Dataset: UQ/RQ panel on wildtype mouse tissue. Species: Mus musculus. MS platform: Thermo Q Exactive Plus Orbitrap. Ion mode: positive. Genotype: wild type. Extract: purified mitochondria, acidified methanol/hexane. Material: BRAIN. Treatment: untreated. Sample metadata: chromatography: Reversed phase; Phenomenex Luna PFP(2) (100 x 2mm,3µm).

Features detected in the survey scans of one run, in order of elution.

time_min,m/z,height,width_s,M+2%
9.73,775.496,1.2e5,2,-
9.73,820.016,1.1e5,3,-
9.73,953.425,9.5e4,2,-
9.73,738.499,8.5e4,1,-
9.73,896.918,7.6e4,1,-
9.73,928.764,7.4e4,2,-
9.73,923.422,6.4e4,2,-
9.73,907.945,6.2e4,2,-
9.73,864.973,6.1e4,2,-
9.73,903.434,5.7e4,2,-
9.73,929.927,4.8e4,2,-
9.73,924.739,4.8e4,4,-
9.73,956.411,4.7e4,2,-
9.73,823.956,4.6e4,3,-
9.73,777.018,3.9e4,1,-
9.73,936.412,8.9e4,1,-
9.73,827.999,8.4e4,2,-
9.73,811.484,7.6e4,2,-
9.73,884.749,7.4e4,5,-
9.73,899.939,7.3e4,2,-
9.73,880.959,6.8e4,2,-
9.73,877.954,6.7e4,3,-
9.73,861.965,6.5e4,2,-
9.73,910.926,5.7e4,1,-
9.73,875.968,5.2e4,2,-
9.73,984.401,5.1e4,1,-
9.73,924.933,5.1e4,3,-
9.73,917.933,4.9e4,2,-
9.73,780.990,4.8e4,2,-
9.73,872.713,4.7e4,5,-
9.73,931.937,4.7e4,1,-
9.73,825.979,4.7e4,1,-
9.73,959.914,4.1e4,1,-
9.73,874.730,1.3e5,6,-
9.73,812.973,1.0e5,1,-
9.73,979.379,9.0e4,3,-
9.73,842.969,8.6e4,3,-
9.73,853.951,8.5e4,1,-
9.73,804.989,8.5e4,4,-
9.73,951.412,8.2e4,2,-
9.73,927.481,7.5e4,1,-
9.73,891.965,7.5e4,1,-
9.73,954.407,6.6e4,1,-
9.73,890.955,6.0e4,1,-
9.73,803.981,5.6e4,1,-
9.73,904.938,5.0e4,2,-
9.73,964.389,4.9e4,2,-
9.73,783.011,4.6e4,1,-
9.73,830.463,1.4e5,2,-
9.73,796.992,1.3e5,3,-
9.73,910.446,1.3e5,1,-
9.73,862.465,1.1e5,1,-
9.73,882.456,1.1e5,2,-
9.73,905.431,1.1e5,1,-
9.73,865.971,1.1e5,3,-
9.73,808.002,1.0e5,3,-
9.73,916.449,1.0e5,10,66
9.73,900.477,9.9e4,3,-
9.73,934.405,9.9e4,2,-
9.73,915.450,9.7e4,12,-
9.73,809.590,9.6e4,1,-
9.73,854.956,9.4e4,3,-
9.73,877.472,9.3e4,1,-
9.73,901.464,9.0e4,3,-
9.73,966.378,7.7e4,2,-
9.73,937.400,7.5e4,1,-
9.73,802.015,6.9e4,3,-
9.73,796.011,6.5e4,3,-
9.73,876.959,6.2e4,2,-
9.73,933.939,5.6e4,2,-
9.73,722.512,5.6e4,3,-
9.73,619.307,5.1e4,4,-
9.73,974.397,5.1e4,1,-
9.73,915.939,5.0e4,2,-
9.73,992.393,5.0e4,2,-
9.73,787.008,4.8e4,1,-
9.73,919.934,4.4e4,2,-
9.73,743.569,4.3e4,2,-
9.73,663.344,3.2e4,1,-
9.74,875.488,1.3e5,7,-
9.74,876.477,9.9e4,2,-
9.74,855.966,9.8e4,3,-
9.74,718.543,9.6e4,7,-
9.74,868.979,9.0e4,2,-
9.74,898.735,8.7e4,3,-
9.74,816.983,7.8e4,3,-
9.74,873.975,7.3e4,1,-
9.74,799.004,7.0e4,2,-
9.74,832.974,6.5e4,2,-
9.74,862.970,5.8e4,3,-
9.74,963.549,5.2e4,2,-
9.74,916.944,5.1e4,2,-
9.74,922.940,4.7e4,2,-
9.74,906.948,4.6e4,1,-
9.74,627.202,4.6e4,3,-
9.74,946.568,1.2e5,1,-
9.74,847.963,1.2e5,2,-
9.74,844.449,1.2e5,15,-
9.74,721.581,1.2e5,3,-
9.74,819.000,1.0e5,2,-
9.74,656.569,1.0e5,3,-
9.74,932.437,1.0e5,2,-
9.74,773.600,9.7e4,2,-
9.74,850.977,9.3e4,3,-
9.74,936.425,8.8e4,1,-
9.74,843.967,8.2e4,2,88
9.74,797.997,8.2e4,4,-
9.74,792.000,7.9e4,4,-
9.74,888.427,7.6e4,2,-
9.74,860.962,7.4e4,2,-
9.74,929.418,7.3e4,3,-
9.74,817.993,7.3e4,1,-
9.74,846.952,6.9e4,2,-
9.74,894.946,6.7e4,1,-
9.74,867.984,6.2e4,2,-
9.74,913.442,5.9e4,1,-
9.74,903.934,5.9e4,3,-
9.74,778.016,5.5e4,3,-
9.74,815.010,5.5e4,1,-
9.74,965.405,5.0e4,1,-
9.74,990.394,4.4e4,2,-
9.74,673.865,3.2e4,1,-
9.74,866.454,1.3e5,4,-
9.74,841.993,1.2e5,1,-
9.74,931.458,1.1e5,3,-
9.74,831.457,1.1e5,2,-
9.74,869.964,9.3e4,2,-
9.74,864.985,8.9e4,2,-
9.74,882.965,8.5e4,1,-
9.74,870.954,8.1e4,3,-
9.74,942.462,7.5e4,2,-
9.74,941.475,7.5e4,1,-
9.74,789.011,7.4e4,3,-
9.74,892.972,7.0e4,3,-
9.74,705.561,5.8e4,6,-
9.74,888.962,5.5e4,0,-
9.74,994.396,5.1e4,1,-
9.74,993.390,3.7e4,2,-
9.74,849.958,9.7e4,2,-
9.74,764.896,7.5e4,4,-
9.74,966.395,4.7e4,1,-
9.74,902.934,4.7e4,1,-
9.74,719.542,4.2e4,3,-
9.74,619.300,2.7e4,1,-
9.75,619.186,6.0e4,2,-
9.75,910.458,7.6e4,1,-
9.75,902.484,5.3e4,1,-
9.75,606.379,3.1e4,3,-
9.75,680.411,2.9e4,3,-
9.75,951.760,3.3e4,3,-
9.75,759.579,8.9e4,10,-
9.75,821.614,8.7e4,9,-
9.75,937.424,5.4e4,1,-
9.75,621.193,4.5e4,1,-
9.75,777.010,2.9e4,1,-
9.76,946.547,5.5e4,1,-
9.76,969.379,4.2e4,1,-
9.76,861.619,3.5e4,1,-
9.76,638.369,2.8e4,1,-
9.76,733.550,5.9e4,3,-
9.76,843.453,4.9e4,1,-
9.76,907.450,4.6e4,1,-
9.76,926.481,4.5e4,1,-
9.76,802.680,4.1e4,4,-
9.76,636.388,3.7e4,2,-
9.76,912.746,3.1e4,2,-
9.76,814.538,1.4e5,1,-
9.76,858.735,5.5e4,7,-
9.76,864.996,4.6e4,2,-
9.76,929.437,4.1e4,2,-
9.76,848.975,3.6e4,1,-
9.76,604.360,2.8e4,2,-
9.76,757.585,6.0e4,5,-
9.76,932.449,5.9e4,1,-
9.76,794.575,1.4e5,7,-
9.76,801.691,1.0e5,2,-
9.76,610.333,8.3e4,5,-
9.76,822.611,6.9e4,9,-
9.76,952.755,4.9e4,2,-
9.76,819.468,4.7e4,1,-
9.76,791.992,4.5e4,2,-
9.76,906.460,4.0e4,1,-
9.76,800.033,3.3e4,1,-
9.76,609.388,3.2e4,2,-
9.77,759.428,8.0e4,5,-
9.77,853.503,7.6e4,2,-
9.77,666.366,5.3e4,3,-
9.77,935.437,5.1e4,1,-
9.77,622.372,3.8e4,3,-
9.77,626.204,3.1e4,3,-
9.77,803.469,9.0e4,3,-
9.77,843.440,4.4e4,1,-
9.77,830.992,3.7e4,1,-
9.77,861.429,6.4e4,1,-
9.77,932.460,6.3e4,4,-
9.77,636.373,3.4e4,1,-
9.77,865.996,2.9e4,1,-
9.78,805.441,8.9e4,3,-
9.78,785.599,8.2e4,16,-
9.78,800.630,3.8e4,2,-
9.78,855.981,2.7e4,2,-
9.78,818.445,6.3e4,4,-
9.78,662.385,3.0e4,2,-
9.78,945.487,8.7e4,5,-
9.78,889.573,7.1e4,1,-
9.78,773.604,6.9e4,10,-
9.78,851.476,4.9e4,1,-
9.78,937.449,3.5e4,1,-
9.78,905.589,6.4e4,1,-
9.78,745.574,4.9e4,6,-
9.78,706.396,3.0e4,3,-
9.79,944.484,1.1e5,6,-
9.79,886.418,5.8e4,1,-
9.79,939.453,4.5e4,2,-
9.79,856.567,3.8e4,4,-
9.79,606.370,3.1e4,3,-
9.79,805.604,6.7e4,4,-
9.79,801.686,1.1e5,15,-
9.79,733.563,5.3e4,2,-
9.79,825.465,3.9e4,1,-
9.79,636.362,3.9e4,3,-
9.79,949.523,3.6e4,1,-
9.79,923.499,3.6e4,1,-
9.79,884.535,8.4e4,22,-
9.79,917.463,6.8e4,4,-
9.79,872.455,4.5e4,2,-
9.79,898.493,4.5e4,1,-
9.80,905.443,3.2e4,2,-
9.80,852.508,5.7e4,1,-
9.80,859.409,1.2e5,3,-
9.80,965.485,3.1e4,1,-
9.81,861.444,6.1e4,2,-
9.81,907.444,4.2e4,3,-
9.81,886.552,4.2e4,2,-
9.81,918.471,3.4e4,1,-
9.81,936.459,3.2e4,1,-
9.81,930.450,3.1e4,3,-
9.81,823.611,2.8e4,8,-
9.81,882.453,7.4e4,2,-
9.81,899.470,3.5e4,5,-
9.81,616.188,3.3e4,4,-
9.81,986.446,2.9e4,1,-
9.81,940.429,6.0e4,1,-
9.81,845.447,5.1e4,8,-
9.81,933.415,3.7e4,2,-
9.81,908.469,3.2e4,1,-
9.81,799.582,2.9e4,5,-
9.81,988.456,2.9e4,1,-
9.82,850.479,8.4e4,1,-
9.82,656.568,4.9e4,9,-
9.82,961.437,2.7e4,2,-
9.82,860.416,7.2e4,5,-
9.82,841.401,6.8e4,1,-
9.82,833.432,4.2e4,3,-
9.82,961.455,4.0e4,2,-
9.82,984.454,3.2e4,3,-
9.82,977.444,3.1e4,1,-
9.82,883.423,6.4e4,3,-
9.82,831.427,5.0e4,1,-
9.82,994.488,2.8e4,3,-
9.82,925.517,6.5e4,15,-
9.82,861.430,6.4e4,7,-
9.82,968.502,5.9e4,7,-
9.82,959.463,5.2e4,3,-
9.82,929.423,5.1e4,3,-
9.82,989.410,4.0e4,8,-
9.82,825.466,3.2e4,3,-
9.82,733.550,5.6e4,3,-
9.82,631.560,4.5e4,3,-
9.82,800.636,3.1e4,1,-
9.83,886.450,6.0e4,2,-
9.83,990.477,3.9e4,1,-
9.83,970.468,3.0e4,6,-
9.83,892.643,5.4e4,13,-
9.83,919.393,3.4e4,2,-
9.83,975.432,3.0e4,2,-
9.83,940.554,6.2e4,2,-
9.83,871.460,4.9e4,3,-
9.83,991.397,4.8e4,4,-
9.83,935.449,4.7e4,4,-
9.83,965.509,4.7e4,1,-
9.83,960.447,3.2e4,2,-
9.83,998.502,2.9e4,1,-
9.83,815.559,8.4e4,23,-
9.83,912.565,8.1e4,6,-
9.83,842.419,6.4e4,5,-
9.83,937.458,6.3e4,10,-
9.83,832.435,4.8e4,8,-
9.83,852.503,4.1e4,2,-
9.84,883.533,8.4e4,4,-
9.84,924.494,4.2e4,12,-
9.84,863.428,3.1e4,11,-
9.84,864.609,3.0e4,2,-
9.84,966.499,6.5e4,11,-
9.84,927.433,5.5e4,1,-
9.84,757.578,4.5e4,2,-
9.84,929.418,4.2e4,1,-
9.84,993.405,3.9e4,6,-
9.84,967.483,3.5e4,5,-
9.84,982.472,2.7e4,1,-
9.84,872.460,5.2e4,10,-
9.84,895.473,4.6e4,4,-
9.84,990.464,4.2e4,1,-
9.84,969.465,3.3e4,4,-
9.84,977.449,3.3e4,1,-
9.84,936.469,3.0e4,1,-
9.84,891.636,8.6e4,13,-
9.84,965.470,5.1e4,1,-
9.84,971.441,4.3e4,3,-
9.84,938.434,3.9e4,2,-
9.84,839.402,8.5e4,9,-
9.84,926.434,6.9e4,2,-
9.84,765.634,4.8e4,1,-
9.84,819.431,4.5e4,1,-
9.84,912.429,4.0e4,7,-
9.84,800.642,3.4e4,9,-
9.85,867.453,7.9e4,12,-
9.85,938.450,5.0e4,7,-
9.85,862.432,4.9e4,12,-
9.85,940.435,6.7e4,2,-
9.85,988.465,4.1e4,6,-
9.85,933.543,3.8e4,4,-
9.85,878.562,2.8e4,2,-
9.85,885.549,9.7e4,5,-
9.85,830.407,9.4e4,9,-
9.85,939.469,7.8e4,12,-
9.85,842.570,3.6e4,3,-
9.85,876.408,3.9e4,4,-
9.85,996.506,3.0e4,2,-
9.86,843.433,6.5e4,13,-
9.86,824.444,5.4e4,3,-
9.86,973.433,3.7e4,7,-
9.86,772.584,9.5e4,1,-
9.86,882.513,7.3e4,1,-
9.86,973.427,3.6e4,2,-
9.86,852.513,3.1e4,1,-
9.86,842.446,5.6e4,1,-
9.86,764.234,5.0e4,8,-
9.86,991.405,4.0e4,4,-
9.86,908.470,2.8e4,1,-
9.86,826.680,2.8e4,10,-
9.87,928.585,1.2e5,5,-
9.87,900.556,8.4e4,35,-
9.87,945.509,4.9e4,2,-
9.87,977.450,3.9e4,3,-
9.87,923.493,3.2e4,3,-
9.87,959.460,2.9e4,2,-
9.87,865.438,7.0e4,2,-
9.87,886.443,3.9e4,4,-
9.87,795.572,2.8e4,1,-
9.87,944.500,7.6e4,5,-
9.87,833.434,3.8e4,4,-
9.87,757.585,3.4e4,1,-
9.87,630.547,1.2e5,65,-
9.87,914.446,9.6e4,12,-
9.87,841.407,7.8e4,8,-
9.87,865.448,6.5e4,3,-
9.87,878.414,3.9e4,11,-
9.87,969.487,2.8e4,2,-
9.87,861.559,2.7e4,1,-
9.88,977.464,3.5e4,3,-
9.88,823.443,3.3e4,2,-
9.88,965.505,5.8e4,7,-
9.88,772.606,1.1e5,2,-
9.88,819.593,3.0e4,1,-
9.89,866.451,1.4e5,16,-
9.89,732.555,1.1e5,1,-
9.89,818.422,7.2e4,8,-
9.89,871.458,4.2e4,3,-
9.89,748.247,3.9e4,1,-
9.89,927.453,3.4e4,2,-
9.89,802.687,2.8e4,11,-
9.89,864.444,1.1e5,4,-
9.89,819.453,4.4e4,7,-
9.89,787.625,1.2e5,4,-
9.89,940.449,5.7e4,2,-
9.89,945.513,3.8e4,4,-
9.89,917.439,3.6e4,1,-
9.90,933.574,4.8e4,2,-
9.90,757.571,3.6e4,2,-
9.90,840.427,1.1e5,11,-
9.90,878.587,4.7e4,5,-
9.90,967.506,3.4e4,2,-
9.90,852.523,2.7e4,1,-
9.91,913.436,1.3e5,12,-
9.91,864.619,3.1e4,2,-
9.91,842.573,3.0e4,5,-
9.91,876.410,2.7e4,2,-
9.91,850.479,7.3e4,7,-
9.91,823.456,3.3e4,8,-
9.91,907.460,2.7e4,2,-
9.91,849.453,4.5e4,3,-
9.91,732.571,1.1e5,1,-
9.91,931.455,4.1e4,2,-
9.91,968.490,4.0e4,2,-
9.91,852.509,3.1e4,1,-
9.92,803.442,9.0e4,12,-
9.92,785.601,5.7e4,2,-
9.92,863.570,3.1e4,2,-
9.92,916.444,4.6e4,1,-
